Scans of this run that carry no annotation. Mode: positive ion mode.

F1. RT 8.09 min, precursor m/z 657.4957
[ion 655.1536: 100; ion 623.2024: 63; ion 625.2022: 58; ion 349.0880: 51; ion 619.1820: 41; ion 622.1900: 37; ion 351.0991: 35; ion 315.1424: 29; ion 317.1359: 29; ion 353.1041: 29; ion 654.2874: 27; ion 624.2171: 25; ion 621.1955: 24; ion 136.0751: 21; ion 594.1907: 21; ion 239.1551: 21; ion 318.1511: 21; ion 655.2850: 21; ion 152.1049: 20; ion 233.1449: 20; ion 147.1145: 20; ion 587.2237: 20; ion 208.1150: 19; ion 129.0725: 19; ion 147.0941: 19; ion 640.2170: 19; ion 105.0674: 18; ion 497.1978: 18; ion 550.3085: 18; ion 619.6844: 18; ion 646.7506: 18; ion 134.9818: 18; ion 172.0750: 18; ion 223.1396: 18; ion 426.6536: 18; ion 639.1473: 18]

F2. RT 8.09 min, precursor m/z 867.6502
[ion 865.2117: 100; ion 865.1072: 36; ion 866.1299: 30; ion 864.1633: 28; ion 864.1190: 26; ion 561.1719: 25; ion 864.2267: 22; ion 99.0019: 19; ion 799.8325: 18; ion 136.0519: 18; ion 864.2767: 17; ion 527.1078: 17; ion 275.1767: 16; ion 396.1540: 16; ion 310.0766: 16; ion 430.9097: 16; ion 453.2231: 16; ion 863.4240: 16; ion 127.0273: 16; ion 140.0757: 16; ion 420.8946: 16; ion 526.1718: 16; ion 156.0516: 15; ion 503.1475: 15; ion 510.0937: 15; ion 561.2687: 15; ion 153.0437: 15; ion 213.1425: 15; ion 343.1635: 15; ion 374.0807: 15; ion 540.1661: 15; ion 557.1678: 15; ion 133.0653: 14; ion 247.1223: 14; ion 475.1359: 14; ion 560.2626: 14]

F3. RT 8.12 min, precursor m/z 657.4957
[ion 655.1520: 100; ion 623.2019: 50; ion 619.1898: 39; ion 315.1352: 34; ion 371.1917: 25; ion 353.1206: 23; ion 654.2161: 22; ion 655.2355: 22; ion 350.1006: 20; ion 654.2853: 19; ion 356.1184: 17; ion 165.0464: 17; ion 311.1114: 17; ion 349.0795: 17; ion 655.2859: 16; ion 158.0916: 16; ion 384.1461: 16; ion 625.1995: 16; ion 207.1433: 16; ion 338.1620: 16; ion 98.9941: 16; ion 620.2747: 15; ion 622.2087: 15; ion 257.0992: 15; ion 268.1263: 15; ion 389.1031: 15; ion 587.2341: 15; ion 147.1329: 14; ion 158.9710: 14; ion 164.0051: 14; ion 167.0874: 14; ion 622.6458: 14; ion 624.3251: 14; ion 211.1170: 14; ion 284.0704: 14; ion 451.2304: 14]

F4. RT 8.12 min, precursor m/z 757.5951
[ion 755.2108: 100; ion 398.9081: 49; ion 721.2441: 40; ion 754.1936: 37; ion 723.2480: 27; ion 427.9162: 26; ion 335.0262: 23; ion 425.9197: 22; ion 720.2568: 22; ion 718.2045: 21; ion 725.1491: 21; ion 754.1555: 20; ion 415.1757: 19; ion 720.2200: 19; ion 362.0370: 18; ion 719.2422: 18; ion 725.2648: 18; ion 393.1366: 17; ion 330.1674: 17; ion 333.0176: 17; ion 449.2503: 17; ion 423.9254: 16; ion 459.1732: 16; ion 400.9061: 15; ion 407.1343: 15; ion 185.0590: 15; ion 676.1695: 15; ion 724.2542: 15; ion 206.0337: 15; ion 147.0919: 14; ion 341.2646: 14; ion 360.0310: 14; ion 712.6229: 14; ion 452.1293: 14; ion 479.2439: 14; ion 705.1055: 14]

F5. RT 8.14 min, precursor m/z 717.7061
[ion 715.3477: 100; ion 715.2131: 29; ion 714.2162: 26; ion 643.3973: 14; ion 644.3979: 11; ion 715.1169: 9; ion 97.0734: 9; ion 687.0906: 7; ion 679.1915: 7; ion 679.2605: 7; ion 408.1420: 6; ion 680.2497: 6; ion 369.1634: 6; ion 609.2189: 6; ion 681.3687: 5; ion 681.3117: 5; ion 111.0893: 5; ion 188.0757: 5; ion 153.0430: 5; ion 676.2470: 5; ion 222.1629: 5; ion 405.1440: 5; ion 681.2087: 5; ion 109.1026: 5; ion 716.1199: 5; ion 333.0588: 5; ion 415.1274: 5; ion 683.3149: 5; ion 712.1660: 5; ion 153.9906: 5; ion 333.1205: 5]

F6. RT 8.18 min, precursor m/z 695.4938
[ion 693.1296: 100; ion 657.1523: 39; ion 692.1330: 33; ion 658.1525: 28; ion 660.1813: 24; ion 315.1364: 23; ion 621.1959: 22; ion 351.0972: 21; ion 659.1875: 21; ion 247.0179: 21; ion 349.0899: 21; ion 692.4680: 20; ion 661.1864: 19; ion 119.0849: 18; ion 693.2322: 18; ion 501.2032: 18; ion 131.0827: 17; ion 271.0334: 16; ion 317.1399: 16; ion 656.1534: 16; ion 353.1145: 16; ion 662.1659: 16; ion 390.0956: 15; ion 319.1490: 15; ion 464.1746: 15; ion 134.9748: 14; ion 352.0969: 14; ion 140.0377: 13; ion 433.2009: 13; ion 624.2252: 13; ion 661.2729: 12; ion 331.1040: 12; ion 340.1072: 12; ion 355.1023: 12; ion 280.1632: 11; ion 125.0129: 11]

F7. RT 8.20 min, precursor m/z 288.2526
[ion 286.3070: 100; ion 250.1353: 16; ion 220.9294: 14; ion 286.1112: 10; ion 168.0916: 7; ion 90.0098: 6; ion 258.1014: 6; ion 259.2856: 6; ion 219.1271: 6; ion 188.0971: 5; ion 172.1061: 5; ion 47.9581: 5; ion 139.9976: 5; ion 252.1078: 5; ion 286.2168: 5; ion 143.0939: 5; ion 191.2099: 5]

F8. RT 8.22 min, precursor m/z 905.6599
[ion 903.2047: 100; ion 901.1965: 27; ion 902.2143: 17; ion 562.2015: 15; ion 487.1638: 14; ion 902.1758: 13; ion 156.0614: 13; ion 865.2355: 13; ion 356.0087: 11; ion 197.0986: 11; ion 838.2839: 11; ion 203.1247: 11; ion 843.4941: 11; ion 269.0257: 10; ion 453.0487: 10; ion 184.1340: 10; ion 196.1304: 10; ion 659.1046: 10; ion 536.4354: 10; ion 470.0528: 10; ion 153.0608: 9; ion 408.0372: 9; ion 538.1141: 9; ion 237.0609: 9; ion 604.1991: 9; ion 350.0905: 9; ion 405.1445: 9; ion 478.2893: 9; ion 498.1072: 9; ion 512.1354: 9; ion 463.2573: 9; ion 488.0952: 9; ion 869.2284: 9; ion 873.0941: 9; ion 190.0177: 9; ion 345.1121: 9]

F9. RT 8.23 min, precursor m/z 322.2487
[ion 286.1104: 100; ion 105.0679: 44; ion 288.1062: 41; ion 277.2161: 33; ion 250.1332: 27; ion 141.0437: 23; ion 58.0780: 17; ion 156.0541: 17; ion 320.1712: 17; ion 251.0855: 16; ion 169.0762: 16; ion 120.0750: 16; ion 133.0630: 16; ion 143.0401: 16; ion 160.1194: 15; ion 303.0672: 15; ion 155.0788: 14; ion 197.1295: 14; ion 228.0197: 14; ion 103.0495: 13; ion 171.1211: 13; ion 231.0886: 13; ion 269.0880: 13; ion 134.0933: 13; ion 152.9417: 13; ion 252.1523: 13; ion 300.9268: 13; ion 151.0931: 13; ion 299.1862: 13; ion 161.8462: 12; ion 182.0485: 12; ion 236.0666: 12; ion 263.0610: 12; ion 101.0156: 12; ion 191.0396: 12; ion 213.0205: 12]

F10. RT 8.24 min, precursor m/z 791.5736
[ion 789.1722: 100; ion 757.2081: 41; ion 755.2050: 34; ion 788.1685: 26; ion 754.1733: 22; ion 754.2187: 21; ion 753.1933: 20; ion 721.2102: 15; ion 717.2224: 15; ion 758.2123: 15; ion 481.1468: 14; ion 417.2085: 13; ion 716.1819: 13; ion 487.1247: 13; ion 419.1752: 12; ion 788.2749: 12; ion 391.1225: 12; ion 759.2091: 11; ion 756.1979: 11; ion 451.1365: 11; ion 679.7281: 11; ion 476.1166: 11; ion 483.1243: 10; ion 605.2763: 10; ion 483.0915: 10; ion 788.2654: 10; ion 720.2007: 10; ion 164.0840: 10; ion 789.3821: 10; ion 105.0711: 9; ion 404.1644: 9; ion 147.1135: 9; ion 221.1674: 9; ion 251.1517: 9; ion 489.1346: 9; ion 143.0655: 9]

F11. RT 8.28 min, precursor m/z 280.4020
[ion 265.2491: 100; ion 245.2211: 81; ion 247.2411: 66; ion 111.0796: 48; ion 153.1447: 48; ion 96.1286: 46; ion 181.1575: 46; ion 128.1042: 45; ion 201.1193: 43; ion 139.1163: 41; ion 195.1927: 40; ion 125.0375: 40; ion 107.8859: 39; ion 226.2144: 39; ion 266.2507: 39; ion 165.9882: 38; ion 142.1293: 37; ion 153.1176: 37; ion 165.1664: 37; ion 198.1785: 37; ion 154.1188: 36; ion 212.2110: 36; ion 135.1137: 35; ion 184.1693: 35; ion 121.0992: 34; ion 165.1280: 34; ion 100.0719: 34; ion 149.0213: 34; ion 163.1295: 34; ion 180.1759: 34; ion 220.1417: 33; ion 248.2400: 33; ion 254.7339: 31; ion 170.1489: 30; ion 195.9079: 28; ion 263.2336: 24]

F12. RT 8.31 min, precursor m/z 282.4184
[ion 265.2502: 100; ion 247.2415: 57; ion 149.1298: 37; ion 128.1075: 34; ion 151.1447: 34; ion 156.1339: 34; ion 139.1103: 31; ion 111.1154: 26; ion 248.2444: 24; ion 164.1632: 23; ion 57.9962: 22; ion 122.1043: 22; ion 163.1527: 22; ion 226.2148: 20; ion 114.0872: 19; ion 121.0955: 18; ion 241.8772: 18; ion 167.1750: 18; ion 125.0955: 18; ion 203.0997: 18; ion 176.0391: 17; ion 265.2118: 17; ion 130.1166: 17; ion 195.1680: 17; ion 240.2368: 17; ion 266.2529: 17; ion 170.1469: 16; ion 170.1882: 16; ion 240.2657: 16; ion 248.9842: 16; ion 267.2637: 16; ion 167.1419: 16; ion 153.1239: 15; ion 248.2688: 15; ion 168.1463: 14; ion 184.1599: 14]

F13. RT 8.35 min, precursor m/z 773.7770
[ion 771.2044: 100; ion 772.1905: 37; ion 771.0797: 31; ion 770.1971: 25; ion 473.1694: 18; ion 701.4388: 18; ion 741.1983: 16; ion 97.0758: 15; ion 356.1517: 15; ion 467.2125: 14; ion 550.9106: 13; ion 433.1305: 13; ion 161.1030: 12; ion 772.1090: 12; ion 105.0684: 11; ion 399.0899: 11; ion 433.0731: 11; ion 770.4052: 11; ion 402.1082: 11; ion 717.1013: 11; ion 119.0756: 11; ion 467.1677: 11; ion 739.2303: 11; ion 738.1967: 10; ion 98.0814: 10; ion 771.3777: 10; ion 127.0844: 10; ion 752.3771: 10; ion 463.1219: 10; ion 770.0668: 10; ion 772.0589: 10; ion 198.9944: 10; ion 340.1036: 10; ion 412.0385: 10]

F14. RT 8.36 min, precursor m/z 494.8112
[ion 493.1888: 100; ion 384.0996: 72; ion 492.2050: 57; ion 492.1595: 56; ion 139.0740: 52; ion 492.0912: 51; ion 378.6629: 42; ion 493.0801: 41; ion 143.1440: 40; ion 288.9169: 40; ion 226.9493: 37; ion 436.0465: 37; ion 242.2811: 35; ion 129.0653: 35; ion 472.7317: 35; ion 130.0392: 34; ion 135.0789: 34; ion 213.8809: 34; ion 214.0410: 34; ion 128.0591: 33; ion 448.1412: 33; ion 491.3232: 33; ion 493.2701: 33; ion 251.0003: 32; ion 348.1093: 32; ion 189.0317: 32; ion 219.1420: 32; ion 230.0491: 32; ion 461.1402: 32; ion 162.1196: 31; ion 233.1982: 31; ion 477.1329: 31; ion 284.0499: 30; ion 389.1615: 30; ion 254.1150: 30; ion 149.0990: 29]

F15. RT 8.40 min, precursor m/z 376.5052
[ion 156.0562: 100; ion 286.1093: 43; ion 322.0862: 43; ion 158.0561: 32; ion 103.0576: 30; ion 105.0673: 29; ion 265.2212: 23; ion 250.1345: 22; ion 258.1178: 22; ion 342.2318: 21; ion 120.0772: 20; ion 180.0825: 20; ion 357.0988: 20; ion 171.0274: 19; ion 374.2511: 19; ion 171.0477: 19; ion 228.0648: 19; ion 338.1471: 19; ion 359.0869: 19; ion 156.0964: 19; ion 220.9337: 19; ion 250.9469: 19; ion 322.1295: 19; ion 303.2231: 18; ion 331.1233: 18; ion 349.7188: 18; ion 251.1171: 18; ion 273.0059: 18; ion 276.1844: 18; ion 301.0097: 18; ion 195.0871: 17; ion 330.1143: 17; ion 104.0660: 17; ion 139.1022: 17; ion 190.0783: 17; ion 210.1004: 17]

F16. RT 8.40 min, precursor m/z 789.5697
[ion 787.1567: 100; ion 755.2044: 55; ion 786.1757: 25; ion 750.1862: 23; ion 139.1225: 23; ion 757.2290: 21; ion 483.1310: 20; ion 226.9423: 18; ion 757.1814: 17; ion 759.2140: 17; ion 751.1747: 15; ion 754.2401: 15; ion 752.1669: 15; ion 160.9968: 14; ion 264.0495: 14; ion 320.0768: 14; ion 166.1268: 13; ion 485.1223: 13; ion 478.0899: 13; ion 488.1575: 13; ion 752.8689: 13; ion 97.0739: 13; ion 590.2978: 13; ion 383.1404: 12; ion 721.2104: 12; ion 787.9530: 12; ion 110.0621: 12; ion 149.0699: 12; ion 786.3742: 12; ion 445.1810: 11; ion 121.0800: 11; ion 316.1289: 11; ion 418.1601: 11; ion 430.1564: 11; ion 216.0281: 11; ion 273.0947: 11]

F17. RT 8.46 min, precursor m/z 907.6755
[ion 905.2217: 100; ion 903.2473: 35; ion 904.2563: 34; ion 488.1842: 29; ion 403.0694: 28; ion 905.0829: 23; ion 254.0043: 22; ion 125.0621: 22; ion 235.0071: 21; ion 299.0488: 21; ion 565.1483: 21; ion 832.2303: 21; ion 903.1865: 21; ion 264.0820: 20; ion 366.0469: 20; ion 389.3111: 20; ion 904.1783: 20; ion 206.1879: 20; ion 237.1380: 20; ion 370.2005: 20; ion 586.3262: 20; ion 720.8956: 19; ion 871.2242: 19; ion 475.1277: 19; ion 853.0462: 19; ion 46.0337: 19; ion 173.9911: 19; ion 557.2576: 19; ion 136.1147: 18; ion 184.9994: 18; ion 187.0021: 18; ion 226.9512: 18; ion 905.4643: 18; ion 217.1322: 18; ion 223.1219: 18; ion 396.1723: 18]

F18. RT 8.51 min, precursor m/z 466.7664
[ion 393.9936: 100; ion 131.0852: 47; ion 465.0975: 40; ion 428.0861: 36; ion 446.6521: 34; ion 428.1475: 33; ion 366.9849: 31; ion 464.1324: 31; ion 379.1358: 30; ion 128.0166: 28; ion 152.0438: 28; ion 265.1178: 28; ion 196.0752: 27; ion 284.2215: 26; ion 450.1577: 26; ion 160.1145: 26; ion 197.0264: 26; ion 241.0609: 25; ion 110.0566: 24; ion 171.9865: 24; ion 171.0562: 24; ion 223.9878: 24; ion 310.1857: 24; ion 406.7852: 24; ion 433.1230: 24; ion 122.0586: 23; ion 195.1160: 23; ion 223.0566: 23; ion 134.9727: 23; ion 206.0480: 23; ion 391.9816: 23; ion 279.1546: 22; ion 423.2498: 22; ion 430.0846: 22; ion 344.0935: 22; ion 355.8670: 22]

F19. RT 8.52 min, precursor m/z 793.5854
[ion 791.1802: 100; ion 757.2108: 32; ion 790.1666: 25; ion 759.2355: 25; ion 755.2125: 24; ion 453.1656: 18; ion 165.0578: 15; ion 357.1738: 14; ion 449.1210: 14; ion 753.2132: 14; ion 131.0896: 13; ion 758.2164: 13; ion 567.1313: 13; ion 761.2504: 13; ion 747.1648: 13; ion 790.2591: 13; ion 791.3459: 12; ion 756.2361: 12; ion 762.2496: 12; ion 789.1594: 12; ion 719.2462: 12; ion 553.2454: 11; ion 790.0853: 11; ion 259.0808: 11; ion 385.1070: 11; ion 141.9277: 10; ion 176.1576: 10; ion 763.2520: 10; ion 723.2687: 10; ion 718.2172: 10; ion 720.3499: 10; ion 97.0751: 9; ion 153.0437: 9; ion 754.1990: 9; ion 782.6387: 9; ion 245.1151: 9]

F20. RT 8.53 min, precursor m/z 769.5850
[ion 767.1977: 100; ion 467.1772: 83; ion 463.1197: 67; ion 767.1222: 59; ion 226.9491: 55; ion 461.1279: 52; ion 766.2305: 52; ion 161.1067: 46; ion 469.1714: 41; ion 464.1299: 37; ion 462.1373: 32; ion 256.1586: 28; ion 429.1643: 28; ion 377.6992: 27; ion 735.2498: 26; ion 463.1870: 25; ion 470.1711: 25; ion 729.1508: 24; ion 465.1542: 24; ion 765.4778: 23; ion 510.0801: 22; ion 317.0598: 22; ion 390.2299: 21; ion 125.0779: 21; ion 169.0632: 21; ion 195.1176: 21; ion 434.2120: 21; ion 468.1724: 21; ion 119.0806: 20; ion 286.2069: 20; ion 437.1008: 20; ion 215.1369: 19; ion 404.1415: 19; ion 209.0978: 19; ion 269.0977: 19; ion 496.2000: 19]

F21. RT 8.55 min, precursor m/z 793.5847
[ion 791.1809: 100; ion 759.2272: 39; ion 757.2146: 31; ion 790.1592: 29; ion 755.2172: 27; ion 97.0731: 17; ion 761.2491: 17; ion 760.2142: 17; ion 758.2123: 15; ion 721.2420: 14; ion 485.1061: 14; ion 756.1884: 14; ion 761.2111: 14; ion 150.1261: 13; ion 395.9857: 12; ion 252.1175: 11; ion 154.1114: 11; ion 158.9657: 11; ion 453.1365: 11; ion 791.3375: 11; ion 149.0747: 10; ion 789.2003: 10; ion 245.0871: 10; ion 391.1335: 10; ion 429.9497: 10; ion 105.0692: 10; ion 152.0901: 10; ion 485.1783: 10; ion 487.0992: 10; ion 598.7196: 10; ion 152.0288: 10; ion 386.0550: 10; ion 486.2599: 10; ion 136.1169: 9; ion 138.0998: 9; ion 166.0523: 9]

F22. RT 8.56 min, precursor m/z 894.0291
[ion 891.1855: 100; ion 892.2455: 62; ion 890.2031: 56; ion 891.3214: 51; ion 891.2068: 48; ion 171.1149: 38; ion 861.1957: 35; ion 328.1418: 34; ion 141.0501: 33; ion 892.1727: 32; ion 308.0966: 31; ion 459.7739: 31; ion 467.1759: 31; ion 890.1282: 29; ion 185.1291: 28; ion 255.1723: 28; ion 218.0506: 28; ion 227.0621: 28; ion 571.1614: 27; ion 490.1639: 26; ion 828.2161: 26; ion 230.0190: 26; ion 260.0906: 26; ion 418.1316: 26; ion 162.1247: 25; ion 487.2476: 25; ion 125.0107: 25; ion 244.1306: 25; ion 591.2260: 25; ion 434.0876: 24; ion 520.2822: 24; ion 585.2034: 24; ion 156.0590: 24; ion 249.1282: 24; ion 415.0894: 23; ion 555.1359: 23]

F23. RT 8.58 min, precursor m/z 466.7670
[ion 398.9310: 100; ion 168.0920: 55; ion 465.1717: 51; ion 432.1867: 49; ion 433.2002: 47; ion 195.1121: 45; ion 355.1762: 42; ion 427.9362: 41; ion 402.9164: 41; ion 290.0912: 38; ion 356.1781: 38; ion 178.0793: 37; ion 141.1088: 37; ion 245.0560: 37; ion 269.0750: 37; ion 113.0998: 35; ion 224.1155: 35; ion 148.1191: 34; ion 194.9370: 34; ion 392.0047: 34; ion 463.1165: 34; ion 263.0868: 33; ion 431.1990: 33; ion 225.1324: 32; ion 321.2295: 32; ion 465.0926: 32; ion 141.0710: 31; ion 179.0778: 31; ion 282.9679: 31; ion 336.0756: 31; ion 366.9837: 31; ion 196.1000: 30; ion 450.6595: 30; ion 155.8056: 30; ion 302.2295: 30; ion 448.6512: 30]

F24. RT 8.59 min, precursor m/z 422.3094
[ion 420.0963: 100; ion 194.0472: 86; ion 196.0455: 64; ion 139.0283: 59; ion 288.9183: 35; ion 398.9250: 33; ion 105.0710: 31; ion 216.9241: 27; ion 384.1293: 26; ion 119.0829: 26; ion 156.0567: 22; ion 345.0500: 22; ion 352.0224: 20; ion 178.0511: 19; ion 238.1656: 19; ion 247.0256: 18; ion 159.0387: 18; ion 147.1184: 18; ion 191.0343: 18; ion 404.6609: 18; ion 405.3095: 18; ion 416.1528: 16; ion 168.1049: 16; ion 335.0772: 16; ion 149.0992: 15; ion 128.0773: 15; ion 137.0169: 15; ion 143.0484: 15; ion 197.0466: 15; ion 207.1147: 15; ion 346.1375: 15; ion 387.0256: 15; ion 155.0492: 15; ion 175.0083: 15; ion 229.0576: 15; ion 235.2177: 15]

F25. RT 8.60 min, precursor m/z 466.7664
[ion 427.9348: 100; ion 425.9346: 69; ion 398.9258: 64; ion 464.1673: 39; ion 400.9283: 35; ion 153.0882: 33; ion 402.9243: 26; ion 429.9374: 24; ion 166.1936: 22; ion 133.0838: 20; ion 393.9931: 20; ion 167.0591: 19; ion 154.0817: 19; ion 331.1587: 19; ion 447.2198: 19; ion 368.7395: 18; ion 229.1299: 18; ion 331.0113: 18; ion 108.0970: 18; ion 154.0498: 18; ion 450.1701: 18; ion 206.1793: 17; ion 194.1102: 17; ion 215.1460: 17; ion 136.1101: 16; ion 218.9921: 16; ion 369.1675: 16; ion 165.0694: 16; ion 397.0202: 16; ion 205.1777: 16; ion 318.2198: 16; ion 442.0944: 16; ion 174.1066: 15; ion 239.8944: 15; ion 357.0314: 15; ion 392.0602: 15]

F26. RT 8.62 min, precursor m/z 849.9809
[ion 847.1924: 100; ion 848.1995: 51; ion 847.3146: 38; ion 846.1829: 36; ion 543.2039: 34; ion 811.2047: 34; ion 847.3632: 31; ion 475.0881: 30; ion 815.1119: 29; ion 169.0968: 28; ion 426.7686: 26; ion 847.8558: 26; ion 162.1233: 25; ion 396.2115: 25; ion 846.2845: 25; ion 444.1570: 25; ion 847.6898: 25; ion 389.2557: 24; ion 846.2314: 24; ion 328.1238: 24; ion 134.0564: 23; ion 381.1696: 23; ion 479.1518: 23; ion 505.1609: 23; ion 649.7395: 23; ion 191.1661: 23; ion 429.0819: 23; ion 509.1013: 23; ion 848.3160: 23; ion 111.0837: 22; ion 152.1441: 22; ion 431.1204: 22; ion 540.1556: 22]

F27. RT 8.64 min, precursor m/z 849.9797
[ion 847.2141: 100; ion 848.1543: 88; ion 846.2230: 75; ion 848.2064: 75; ion 847.3417: 71; ion 846.3127: 63; ion 847.2775: 55; ion 117.0569: 47; ion 492.1217: 47; ion 103.0899: 44; ion 138.0855: 43; ion 543.1389: 43; ion 848.3920: 41; ion 410.0577: 40; ion 848.2838: 38; ion 175.2187: 37; ion 811.2215: 37; ion 541.1823: 37; ion 423.2449: 36; ion 450.1315: 36; ion 486.1370: 36; ion 815.1036: 36; ion 139.1209: 35; ion 520.9222: 35; ion 123.0518: 35; ion 151.0955: 35; ion 235.1777: 35; ion 424.0829: 35; ion 503.1562: 35; ion 723.0438: 35; ion 765.3841: 35]

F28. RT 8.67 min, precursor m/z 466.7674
[ion 113.0144: 100; ion 464.1227: 71; ion 400.2063: 69; ion 464.1814: 66; ion 113.0999: 64; ion 174.1404: 62; ion 128.0593: 58; ion 158.0766: 58; ion 449.6636: 58; ion 265.9607: 57; ion 294.1316: 57; ion 438.0729: 57; ion 129.0293: 56; ion 147.1136: 56; ion 222.9228: 56; ion 128.1043: 54; ion 242.2854: 53; ion 148.1120: 52; ion 235.1414: 52; ion 239.1523: 52; ion 346.8968: 52; ion 91.0550: 49; ion 185.0888: 49; ion 271.0928: 49; ion 424.2531: 49; ion 450.1448: 49; ion 210.0198: 48; ion 305.0659: 48; ion 377.0850: 48; ion 399.1839: 48; ion 276.1218: 47; ion 343.1270: 47; ion 431.9310: 47; ion 133.1022: 46; ion 270.3136: 46; ion 314.0206: 46]

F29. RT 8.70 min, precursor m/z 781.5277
[ion 779.1382: 100; ion 138.1003: 65; ion 97.0748: 62; ion 779.2419: 59; ion 778.2391: 55; ion 437.0961: 42; ion 778.1317: 35; ion 751.1998: 27; ion 471.1718: 26; ion 403.1404: 26; ion 401.1287: 25; ion 439.1079: 24; ion 105.0658: 24; ion 779.4984: 23; ion 161.1051: 21; ion 743.1579: 21; ion 408.1888: 21; ion 745.1606: 21; ion 470.1708: 20; ion 747.1746: 20; ion 444.1664: 19; ion 747.1927: 19; ion 399.1184: 18; ion 472.1721: 17; ion 477.0872: 17; ion 132.0828: 17; ion 745.2802: 17; ion 777.2331: 17; ion 435.1984: 16; ion 777.1675: 16; ion 440.1259: 16; ion 740.2792: 15; ion 441.1300: 15; ion 405.1399: 14; ion 781.5187: 14; ion 157.0603: 14]

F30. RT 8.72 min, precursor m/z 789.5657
[ion 787.1665: 100; ion 786.1791: 44; ion 751.1977: 19; ion 785.2885: 11; ion 752.2394: 10; ion 450.1114: 9; ion 138.0999: 8; ion 404.1011: 7; ion 483.2006: 7; ion 186.1638: 7; ion 226.9697: 7; ion 555.4044: 7; ion 752.1886: 7; ion 188.0704: 7; ion 447.1402: 7; ion 414.0978: 7; ion 755.1954: 7; ion 785.1996: 7; ion 753.1978: 6; ion 154.0875: 6; ion 159.0439: 6; ion 450.1536: 6; ion 694.9300: 6; ion 486.0767: 6; ion 162.0516: 6; ion 688.9684: 6; ion 786.3774: 6; ion 196.0781: 6; ion 409.1324: 6; ion 441.1768: 6; ion 295.1052: 6; ion 308.1531: 6; ion 320.8593: 6; ion 454.0798: 6; ion 161.1031: 6; ion 483.1588: 6]

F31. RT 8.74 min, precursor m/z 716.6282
[ion 138.1013: 100; ion 714.2706: 72; ion 713.2281: 34; ion 446.1684: 29; ion 678.2853: 22; ion 408.1946: 18; ion 139.1219: 18; ion 715.1274: 17; ion 371.1837: 16; ion 292.2574: 16; ion 409.2158: 16; ion 410.2000: 16; ion 411.1908: 16; ion 679.2974: 15; ion 444.1718: 14; ion 679.1602: 14; ion 347.1559: 13; ion 133.1020: 13; ion 373.2169: 12; ion 175.1223: 12; ion 366.0465: 12; ion 680.1481: 12; ion 714.1670: 12; ion 679.9199: 12; ion 113.0130: 11; ion 342.1396: 11; ion 346.1687: 11; ion 143.0583: 11; ion 411.0778: 11; ion 474.2514: 11; ion 678.2526: 11; ion 210.0513: 11; ion 237.1377: 11; ion 344.1890: 11; ion 394.1546: 11; ion 592.3490: 11]

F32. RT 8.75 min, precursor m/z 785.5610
[ion 783.1499: 100; ion 138.0995: 61; ion 782.1397: 46; ion 748.1899: 32; ion 97.0731: 25; ion 445.1258: 24; ion 437.1058: 23; ion 440.1010: 22; ion 751.2010: 21; ion 403.1260: 21; ion 481.1889: 21; ion 476.1150: 20; ion 752.2220: 20; ion 444.1636: 20; ion 478.1345: 19; ion 405.1481: 18; ion 477.1514: 18; ion 753.1904: 18; ion 139.1243: 15; ion 440.1339: 15; ion 439.0828: 14; ion 449.1359: 13; ion 389.1434: 13; ion 479.1487: 13; ion 752.1824: 12; ion 406.1580: 12; ion 750.1940: 12; ion 481.1422: 12; ion 768.2440: 12; ion 446.1674: 11; ion 746.1635: 11; ion 175.0897: 11; ion 441.1135: 11; ion 165.0641: 11; ion 370.1426: 11; ion 445.1915: 11]

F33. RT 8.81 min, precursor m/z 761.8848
[ion 759.1969: 100; ion 758.2363: 54; ion 419.1769: 38; ion 760.2024: 34; ion 760.2797: 24; ion 161.1071: 22; ion 759.0682: 20; ion 759.3019: 20; ion 138.0959: 20; ion 226.9506: 20; ion 288.9113: 19; ion 147.0916: 19; ion 758.4124: 19; ion 742.3253: 19; ion 760.1387: 18; ion 413.1218: 18; ion 453.1346: 17; ion 726.2180: 17; ion 492.8948: 16; ion 445.2775: 16; ion 130.0755: 15; ion 418.1977: 15; ion 725.2089: 15; ion 463.1411: 15; ion 701.6801: 15; ion 351.1453: 15; ion 729.4359: 15; ion 210.0860: 15; ion 311.1638: 15; ion 203.0626: 14; ion 317.1379: 14; ion 625.7870: 14]

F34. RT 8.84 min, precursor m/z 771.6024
[ion 467.1770: 100; ion 769.2081: 85; ion 161.1057: 85; ion 463.1429: 55; ion 465.1497: 54; ion 469.1704: 43; ion 466.1554: 37; ion 768.1807: 34; ion 471.1776: 27; ion 769.2940: 26; ion 401.1163: 25; ion 468.1983: 23; ion 737.1961: 22; ion 739.1155: 21; ion 705.4659: 19; ion 103.0515: 19; ion 317.1485: 19; ion 470.1760: 19; ion 133.0860: 19; ion 207.0629: 19; ion 382.0544: 19; ion 163.1016: 18; ion 401.2017: 18; ion 510.1297: 18; ion 103.0677: 18; ion 152.0681: 18; ion 167.1567: 18; ion 175.0055: 18; ion 424.2322: 18; ion 399.2333: 18; ion 404.1556: 17; ion 465.2061: 17; ion 513.2083: 17; ion 162.1052: 17; ion 368.1815: 17; ion 403.1455: 17]

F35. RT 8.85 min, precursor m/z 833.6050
[ion 831.1955: 100; ion 189.1357: 58; ion 830.1998: 52; ion 831.3710: 51; ion 525.2047: 51; ion 831.3187: 45; ion 795.1909: 39; ion 497.0853: 36; ion 147.0893: 35; ion 796.1673: 34; ion 830.4081: 34; ion 489.1445: 31; ion 829.1450: 30; ion 424.8882: 29; ion 797.1624: 29; ion 527.1486: 28; ion 371.1677: 28; ion 487.1117: 28; ion 235.1015: 27; ion 167.0230: 26; ion 97.0751: 25; ion 796.2159: 25; ion 495.1008: 25; ion 531.2220: 25; ion 218.1565: 24; ion 394.1389: 24; ion 495.1812: 24; ion 180.1096: 23; ion 402.1109: 23; ion 814.3203: 23; ion 164.1069: 23; ion 184.1156: 23; ion 271.0991: 23; ion 759.2275: 23; ion 336.1194: 22; ion 441.3269: 22]

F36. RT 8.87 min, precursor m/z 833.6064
[ion 831.1716: 100; ion 831.2540: 52; ion 795.2194: 42; ion 796.1998: 40; ion 830.3257: 37; ion 226.9494: 37; ion 522.1763: 34; ion 288.9258: 29; ion 830.1824: 29; ion 559.1654: 28; ion 799.2090: 28; ion 757.2390: 27; ion 797.2095: 27; ion 491.1054: 26; ion 798.2063: 26; ion 442.1758: 25; ion 803.1807: 24; ion 110.0981: 23; ion 194.0850: 23; ion 497.1039: 23; ion 115.0548: 22; ion 421.2210: 22; ion 443.1761: 22; ion 466.3461: 22; ion 138.9707: 21; ion 258.2806: 21; ion 698.9046: 21; ion 176.1496: 21; ion 222.0114: 21; ion 399.2430: 21; ion 400.1189: 21; ion 487.0894: 21; ion 161.1027: 21; ion 754.2033: 21; ion 682.2875: 20; ion 227.9744: 20]

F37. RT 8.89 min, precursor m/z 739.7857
[ion 737.4113: 100; ion 737.4797: 47; ion 737.2440: 20; ion 97.0712: 15; ion 441.2469: 15; ion 138.0984: 13; ion 738.2355: 12; ion 736.2844: 12; ion 703.4645: 11; ion 165.0488: 10; ion 468.1899: 10; ion 161.1057: 9; ion 737.1391: 9; ion 737.1844: 9; ion 737.1669: 9; ion 489.1910: 9; ion 285.2329: 9; ion 738.1567: 9; ion 316.1854: 8; ion 139.0298: 8; ion 245.0934: 8; ion 247.0504: 8; ion 339.0550: 8; ion 467.1859: 8; ion 580.2707: 8; ion 697.6116: 8; ion 192.0916: 7; ion 149.0116: 7; ion 357.1701: 7; ion 199.1685: 7; ion 431.2046: 7; ion 433.2188: 7]

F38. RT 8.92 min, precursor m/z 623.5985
[ion 531.2332: 100; ion 550.2500: 83; ion 551.2521: 62; ion 226.9453: 55; ion 515.2442: 51; ion 139.0740: 50; ion 552.2693: 48; ion 139.0374: 42; ion 620.4255: 42; ion 234.0440: 40; ion 320.3016: 38; ion 371.1617: 38; ion 485.2743: 37; ion 540.1648: 37; ion 463.2107: 36; ion 522.0584: 36; ion 620.0808: 36; ion 143.0750: 35; ion 183.1420: 35; ion 229.0845: 35; ion 503.1341: 35; ion 538.1599: 35; ion 560.1260: 35; ion 606.2780: 35; ion 138.0856: 34; ion 513.2308: 34; ion 594.1035: 34; ion 217.1554: 34; ion 478.2287: 34; ion 516.2443: 34; ion 521.2631: 34; ion 536.2244: 34; ion 221.1111: 32; ion 621.1711: 32; ion 540.2101: 32; ion 225.0548: 31]

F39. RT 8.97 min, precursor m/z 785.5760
[ion 783.1516: 100; ion 783.2211: 74; ion 138.1030: 63; ion 782.1491: 56; ion 746.1778: 53; ion 444.1678: 40; ion 445.2014: 38; ion 139.1185: 36; ion 97.0742: 32; ion 442.1649: 30; ion 481.1895: 29; ion 483.1795: 29; ion 181.1306: 25; ion 175.1220: 23; ion 405.1301: 23; ion 443.1401: 23; ion 783.3757: 23; ion 783.3020: 22; ion 480.1435: 21; ion 751.2529: 20; ion 442.1285: 20; ion 482.1978: 20; ion 747.1720: 20; ion 441.0987: 19; ion 478.1043: 18; ion 434.0750: 18; ion 782.2831: 18; ion 412.1087: 17; ion 476.0851: 17; ion 367.1664: 17; ion 403.1266: 16; ion 407.1405: 16; ion 783.7402: 16; ion 197.0344: 15; ion 194.0905: 15; ion 446.1631: 15]

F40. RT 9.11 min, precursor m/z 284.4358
[ion 201.1791: 100; ion 264.9594: 95; ion 102.0986: 89; ion 107.0838: 87; ion 259.9021: 87; ion 191.8440: 85; ion 251.0736: 84; ion 120.0796: 73; ion 142.0491: 73; ion 218.1130: 69; ion 122.0808: 67; ion 158.1294: 65; ion 212.0928: 65]

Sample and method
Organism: Cyanobacteria
Acquired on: maXis
Preparation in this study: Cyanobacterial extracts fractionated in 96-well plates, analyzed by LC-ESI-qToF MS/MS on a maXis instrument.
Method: LC-ESI-qToF MS/MS, maXis
Data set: Cyanobacteria
Repository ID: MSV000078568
